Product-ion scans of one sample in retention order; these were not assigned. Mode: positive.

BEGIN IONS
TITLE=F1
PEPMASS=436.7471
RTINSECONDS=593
190.122 100
120.080 53
218.118 35
301.155 25
328.222 13
211.143 11
191.126 11
425.277 10
308.197 9
231.169 9
END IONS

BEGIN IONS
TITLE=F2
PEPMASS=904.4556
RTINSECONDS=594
443.232 100
647.388 90
133.086 63
102.067 35
177.112 33
457.249 28
124.080 26
117.090 24
648.392 21
444.235 19
END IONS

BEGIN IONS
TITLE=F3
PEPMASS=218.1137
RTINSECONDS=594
191.085 100
192.092 41
189.069 39
198.221 30
165.072 29
131.974 28
134.954 23
190.077 20
113.964 20
140.077 20
END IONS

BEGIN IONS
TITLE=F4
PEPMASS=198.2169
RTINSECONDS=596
98.059 100
124.110 51
154.073 41
149.108 35
169.130 34
100.076 28
99.062 24
116.981 22
124.036 20
131.084 18
END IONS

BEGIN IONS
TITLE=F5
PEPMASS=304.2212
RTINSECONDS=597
245.119 100
275.130 98
215.107 78
222.115 31
209.106 30
236.115 28
234.116 27
200.083 19
208.099 17
252.129 16
END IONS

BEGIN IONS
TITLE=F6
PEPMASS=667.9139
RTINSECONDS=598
133.085 100
124.080 61
177.112 56
102.066 45
146.093 33
117.090 29
155.099 22
370.233 17
168.107 17
144.076 17
END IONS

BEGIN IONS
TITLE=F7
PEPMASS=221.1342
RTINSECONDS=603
191.086 100
192.090 32
134.955 18
159.023 16
189.071 16
122.027 14
202.077 14
116.048 14
135.092 14
158.073 13
END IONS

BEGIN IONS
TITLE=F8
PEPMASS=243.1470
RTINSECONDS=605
120.080 100
154.072 45
103.051 36
105.068 26
95.085 17
98.093 16
106.071 14
213.155 14
117.061 13
125.097 13
END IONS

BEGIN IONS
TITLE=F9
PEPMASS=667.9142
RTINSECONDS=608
253.155 100
133.085 85
384.249 79
271.165 59
370.233 54
497.333 53
124.080 45
102.066 41
177.112 37
146.093 31
END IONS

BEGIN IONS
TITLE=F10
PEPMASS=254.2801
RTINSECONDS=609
198.221 100
167.071 40
126.054 34
164.154 24
152.996 23
109.100 21
181.079 21
225.194 20
170.046 19
211.039 19
END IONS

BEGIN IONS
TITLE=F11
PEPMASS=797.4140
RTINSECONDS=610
797.418 100
133.085 63
124.080 28
177.112 27
102.066 26
146.093 20
144.076 18
117.090 15
166.090 12
168.107 10
END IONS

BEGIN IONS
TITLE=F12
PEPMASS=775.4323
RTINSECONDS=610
133.085 100
102.066 56
124.080 54
328.223 46
177.113 40
146.093 37
117.090 30
120.080 27
301.155 26
558.329 23
END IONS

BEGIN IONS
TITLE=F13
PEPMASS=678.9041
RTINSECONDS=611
133.085 100
102.066 58
124.080 53
177.112 47
146.093 36
155.099 25
117.090 23
221.138 22
168.106 21
199.125 13
END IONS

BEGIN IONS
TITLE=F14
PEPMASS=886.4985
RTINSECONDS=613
439.291 100
425.276 40
886.501 24
440.295 23
120.080 18
301.155 17
421.281 17
308.197 15
342.239 14
651.385 13
END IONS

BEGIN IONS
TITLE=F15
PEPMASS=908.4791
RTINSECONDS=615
908.481 100
133.085 24
177.112 12
117.090 9
124.080 7
102.066 6
146.093 5
221.138 5
280.300 5
608.378 4
END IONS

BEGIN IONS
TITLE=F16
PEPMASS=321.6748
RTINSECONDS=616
252.269 100
319.312 75
253.272 30
297.289 26
239.136 20
97.968 19
224.206 18
314.188 17
304.681 17
134.978 14
END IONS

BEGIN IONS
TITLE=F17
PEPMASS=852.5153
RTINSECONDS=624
425.276 100
133.085 34
637.370 25
426.278 23
407.266 22
852.517 16
281.186 16
177.112 15
102.066 14
655.380 13
END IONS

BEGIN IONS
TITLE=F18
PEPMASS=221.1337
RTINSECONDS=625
191.085 100
189.071 26
192.090 23
122.027 22
120.885 20
165.068 19
115.054 18
124.111 17
190.081 16
96.044 15
END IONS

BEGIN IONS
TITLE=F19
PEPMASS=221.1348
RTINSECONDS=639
191.086 100
130.067 20
128.962 16
192.096 15
134.955 12
147.112 12
190.076 12
134.937 11
147.065 11
101.919 11
END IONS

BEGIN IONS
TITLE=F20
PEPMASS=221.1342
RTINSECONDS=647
191.085 100
189.067 40
104.927 20
165.072 18
119.043 17
129.062 14
149.069 14
111.043 14
166.956 14
192.097 13
END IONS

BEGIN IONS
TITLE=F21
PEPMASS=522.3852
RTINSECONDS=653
522.386 100
133.085 98
102.066 79
124.080 52
518.356 25
250.254 25
268.263 22
177.112 18
168.106 15
519.357 14
END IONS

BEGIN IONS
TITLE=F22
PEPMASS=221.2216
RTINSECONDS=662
191.085 100
192.093 47
95.083 27
100.022 25
207.032 24
146.056 22
189.072 20
116.969 18
98.097 18
168.997 15
END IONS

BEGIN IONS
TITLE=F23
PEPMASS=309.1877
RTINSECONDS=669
95.084 100
112.006 65
135.115 56
224.237 48
109.097 43
98.048 42
307.314 42
155.984 40
174.022 38
96.077 35
END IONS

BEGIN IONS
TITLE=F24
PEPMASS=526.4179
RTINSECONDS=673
242.248 100
224.236 86
355.331 77
102.066 48
133.085 43
267.170 37
124.079 30
243.250 23
356.336 19
337.321 18
END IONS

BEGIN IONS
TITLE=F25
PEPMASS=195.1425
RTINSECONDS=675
98.058 100
107.048 44
154.073 40
150.091 35
163.086 23
124.109 21
115.054 20
135.042 20
101.951 19
135.091 19
END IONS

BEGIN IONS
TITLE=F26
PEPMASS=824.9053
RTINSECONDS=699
133.085 100
124.080 44
102.066 43
177.112 40
117.090 37
146.093 27
144.076 15
168.107 13
99.079 13
166.090 12
END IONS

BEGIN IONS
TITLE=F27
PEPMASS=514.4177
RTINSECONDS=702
133.085 100
226.252 96
102.067 87
244.264 75
124.080 68
357.348 49
253.155 28
146.093 26
177.113 21
245.266 18
END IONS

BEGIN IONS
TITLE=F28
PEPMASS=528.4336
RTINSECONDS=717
244.263 100
226.253 91
357.348 73
267.170 31
358.350 17
245.267 16
154.086 13
227.256 13
339.337 11
239.175 9
END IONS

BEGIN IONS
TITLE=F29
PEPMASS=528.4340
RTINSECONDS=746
254.284 100
272.295 93
385.379 35
239.139 31
255.287 18
273.298 17
211.145 11
195.113 10
133.086 9
386.382 9
END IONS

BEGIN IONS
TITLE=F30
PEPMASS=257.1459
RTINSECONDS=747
126.055 100
116.069 23
98.059 19
254.287 12
167.072 12
144.067 11
99.062 8
111.044 6
166.063 6
255.294 5
END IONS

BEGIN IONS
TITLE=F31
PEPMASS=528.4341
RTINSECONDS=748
254.284 100
272.295 99
385.379 43
239.139 38
273.298 20
255.288 18
133.085 11
211.144 11
386.381 9
102.067 8
END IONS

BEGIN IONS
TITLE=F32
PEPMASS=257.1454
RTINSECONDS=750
126.054 100
98.058 32
167.073 23
97.098 15
145.976 14
152.950 12
255.289 12
181.077 12
127.054 9
136.077 9
END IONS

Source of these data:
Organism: Photorhabdus or Xenorhabdus
Instrument: impact
Preparation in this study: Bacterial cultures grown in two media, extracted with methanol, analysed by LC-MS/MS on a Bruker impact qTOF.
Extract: methanol
Material: bacterial culture extract
Method: Bruker impact qTOF LC-MS/MS
Data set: PhotoXeno Thai screen
